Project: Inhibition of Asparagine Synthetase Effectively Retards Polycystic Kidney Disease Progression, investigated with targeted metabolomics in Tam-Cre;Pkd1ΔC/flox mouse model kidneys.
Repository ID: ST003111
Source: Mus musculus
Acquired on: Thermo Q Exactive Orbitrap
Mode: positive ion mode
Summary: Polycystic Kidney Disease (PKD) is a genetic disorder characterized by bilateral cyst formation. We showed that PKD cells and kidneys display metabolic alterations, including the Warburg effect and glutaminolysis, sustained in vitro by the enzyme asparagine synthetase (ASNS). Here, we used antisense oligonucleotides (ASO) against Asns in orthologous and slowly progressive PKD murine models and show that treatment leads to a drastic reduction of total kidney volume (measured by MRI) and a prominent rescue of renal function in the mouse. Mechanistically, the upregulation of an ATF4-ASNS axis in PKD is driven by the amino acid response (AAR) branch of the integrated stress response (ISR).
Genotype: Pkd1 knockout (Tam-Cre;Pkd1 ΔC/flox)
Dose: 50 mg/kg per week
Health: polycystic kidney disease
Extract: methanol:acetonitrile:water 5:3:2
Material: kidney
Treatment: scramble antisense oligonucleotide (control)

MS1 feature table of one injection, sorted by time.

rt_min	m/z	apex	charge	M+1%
2.28	631.393	3.5e5	2	81
2.28	206.096	2.8e5	-	-
2.28	611.857	2.5e5	2	76
2.28	101.108	1.6e5	-	-
2.28	470.384	1.6e5	-	-
2.28	698.119	1.5e5	3	97
2.28	115.087	1.5e5	-	-
2.28	517.844	1.4e5	2	82
2.28	713.129	1.2e5	-	-
2.28	84.056	1.1e5	-	-
2.28	194.140	1.1e5	-	-
2.28	169.145	1.0e5	-	-
2.28	484.840	9.7e4	-	-
2.28	152.118	9.6e4	-	-
2.28	119.082	8.9e4	-	-
2.28	726.487	8.8e4	-	-
2.28	114.103	8.5e4	-	-
2.28	127.087	7.5e4	-	-
2.28	587.366	8.2e5	2	67
2.28	609.379	6.6e5	2	59
2.28	493.353	4.9e5	2	58
2.28	589.844	4.5e5	2	53
2.28	174.128	2.9e5	-	-
2.28	495.831	2.6e5	-	-
2.28	696.467	1.8e5	3	131
2.28	711.142	1.6e5	3	106
2.28	683.444	1.5e5	3	93
2.28	91.054	1.5e5	-	-
2.28	593.442	1.4e5	2	70
2.28	668.768	1.3e5	-	-
2.28	740.828	1.1e5	-	-
2.28	550.361	6.6e4	-	-
2.29	565.353	8.9e5	2	62
2.29	471.340	6.3e5	2	48
2.29	567.831	4.1e5	2	68
2.29	681.792	2.3e5	3	89
2.29	382.316	2.0e5	-	-
2.29	387.272	1.8e5	-	-
2.29	669.437	8.1e4	-	-
2.29	462.827	7.9e4	-	-
2.29	668.120	7.4e4	-	-
2.29	424.363	6.9e4	-	-
2.29	88.112	6.9e4	-	-
2.29	473.818	2.6e5	2	53
2.29	338.290	1.9e5	-	-
2.29	652.441	1.9e5	-	-
2.29	343.245	1.7e5	-	-
2.29	251.128	1.3e5	-	-
2.29	200.093	1.2e5	-	-
2.29	534.827	1.2e5	-	-
2.29	137.082	1.0e5	-	-
2.29	638.403	9.7e4	-	-
2.29	321.263	9.2e4	-	-
2.29	149.095	9.0e4	-	-
2.29	192.124	8.9e4	-	-
2.29	110.071	1.5e6	-	-
2.29	543.340	1.0e6	2	55
2.29	123.079	9.3e5	-	-
2.29	101.035	7.4e5	-	-
2.29	449.327	5.7e5	2	41
2.29	545.818	5.0e5	2	67
2.29	451.805	4.2e5	2	30
2.29	98.071	3.3e5	-	-
2.29	100.040	2.9e5	-	-
2.29	96.068	2.9e5	-	-
2.29	86.080	2.5e5	-	-
2.29	121.064	2.2e5	-	-
2.29	667.116	2.1e5	3	95
2.29	82.053	1.2e5	-	-
2.29	197.103	1.1e5	-	-
2.30	521.327	8.8e5	2	63
2.30	523.805	6.6e5	2	55
2.30	429.791	3.7e5	2	36
2.30	669.103	2.5e5	-	-
2.30	639.418	1.8e5	3	81
2.30	561.379	1.2e5	-	-
2.30	667.785	1.1e5	-	-
2.30	662.692	1.1e5	-	-
2.30	653.110	9.5e4	-	-
2.30	499.314	5.5e5	2	55
2.30	501.792	5.0e5	-	-
2.30	427.314	3.5e5	2	44
2.30	637.765	2.5e5	3	98
2.30	836.594	2.0e5	-	-
2.30	654.092	1.8e5	3	81
2.30	629.672	1.5e5	-	-
2.30	621.395	1.3e5	-	-
2.30	541.844	1.3e5	-	-
2.30	482.794	1.1e5	-	-
2.30	255.232	1.1e5	-	-
2.30	602.447	8.5e4	-	-
2.30	327.214	8.2e4	-	-
2.30	662.442	7.6e4	-	-
2.30	698.787	6.9e4	-	-
2.31	792.569	3.4e5	1	42
2.31	936.568	3.2e5	1	54
2.31	539.366	3.0e5	-	-
2.31	623.090	2.6e5	3	123
2.31	332.321	2.5e5	-	-
2.31	624.742	2.0e5	3	76
2.31	652.775	1.8e5	-	-
2.31	610.066	1.8e5	3	91
2.31	479.778	1.6e5	2	54
2.31	618.666	1.5e5	-	-
2.31	692.422	1.4e5	-	-
2.31	619.904	1.4e5	-	-
2.31	480.317	1.4e5	-	-
2.31	640.679	1.2e5	-	-
2.31	558.421	1.2e5	-	-
2.31	604.369	1.2e5	-	-
2.31	407.779	1.1e5	-	-
2.31	630.660	9.7e4	-	-
2.31	217.105	8.9e4	-	-
2.31	651.685	8.6e4	-	-
2.31	605.403	8.2e4	-	-
2.31	426.218	8.0e4	-	-
2.31	517.353	5.9e5	2	50
2.31	748.544	4.7e5	1	35
2.31	519.831	2.6e5	2	65
2.31	608.414	2.6e5	3	80
2.31	593.739	1.9e5	3	95
2.31	854.546	1.9e5	1	48
2.31	607.408	1.6e5	2	57
2.31	618.418	1.5e5	2	82
2.31	753.497	1.3e5	-	-
2.31	514.395	1.3e5	-	-
2.31	648.395	1.1e5	-	-
2.31	297.242	1.1e5	-	-
2.31	609.325	1.0e5	-	-
2.31	653.351	9.3e4	-	-
2.31	732.547	7.1e4	-	-
2.32	495.340	1.0e6	2	51
2.32	497.818	5.6e5	2	56
2.32	892.542	4.4e5	1	64
2.32	810.521	3.7e5	-	-
2.32	432.199	2.3e5	-	-
2.32	571.429	1.6e5	2	80
2.32	581.050	1.3e5	-	-
2.32	620.155	1.3e5	-	-
2.32	789.860	1.1e5	-	-
2.32	630.911	1.1e5	-	-
2.32	608.647	9.8e4	2	78
2.32	789.192	9.7e4	-	-
2.32	629.923	9.3e4	-	-
2.32	473.327	1.5e6	2	45
2.32	475.805	9.1e5	2	54
2.32	766.495	7.3e5	1	41
2.32	704.516	6.3e5	1	44
2.32	848.516	5.4e5	1	46
2.32	928.621	2.1e5	-	-
2.32	709.471	1.7e5	-	-
2.32	607.659	1.7e5	-	-
2.32	815.476	1.7e5	-	-
2.32	853.471	1.6e5	-	-
2.32	608.898	1.3e5	-	-
2.32	597.892	1.2e5	-	-
2.32	470.369	1.2e5	-	-
2.32	575.717	1.2e5	-	-
2.32	428.373	8.3e4	-	-
2.33	722.469	1.1e6	1	38
2.33	804.490	5.8e5	1	50
2.33	771.450	2.9e5	-	-
2.33	579.064	1.7e5	3	121
2.33	596.903	1.4e5	-	-
2.33	587.136	1.4e5	-	-
2.33	809.445	1.3e5	-	-
2.33	566.040	1.2e5	-	-
2.33	271.227	9.2e4	-	-
2.33	278.610	8.7e4	-	-
2.33	453.792	1.2e6	2	46
2.33	884.594	7.2e5	1	59
2.33	660.490	6.9e5	1	38
2.33	451.314	6.3e5	2	51
2.33	727.424	4.8e5	1	36
2.33	209.154	2.3e5	-	-
2.33	456.269	2.0e5	-	-
2.33	665.445	1.9e5	-	-
2.33	585.646	1.6e5	-	-
2.33	596.653	1.6e5	-	-
2.33	730.245	1.6e5	-	-
2.33	586.885	1.5e5	-	-
2.33	597.641	1.5e5	-	-
2.33	548.275	1.3e5	-	-
2.33	426.343	1.2e5	-	-
2.33	580.716	1.1e5	-	-
2.33	791.178	8.0e4	-	-
2.33	524.274	7.6e4	-	-
2.34	639.372	1.0e6	1	32
2.34	616.463	8.8e5	1	36
2.34	760.463	7.2e5	1	52
2.34	683.398	7.1e5	1	38
2.34	845.524	6.4e5	1	46
2.34	789.526	2.6e5	-	-
2.34	431.778	2.5e5	-	-
2.34	434.256	2.3e5	-	-
2.34	585.395	2.3e5	2	49
2.34	765.419	2.3e5	-	-
2.34	621.419	1.9e5	-	-
2.34	564.388	1.8e5	3	76
2.34	575.878	1.8e5	-	-
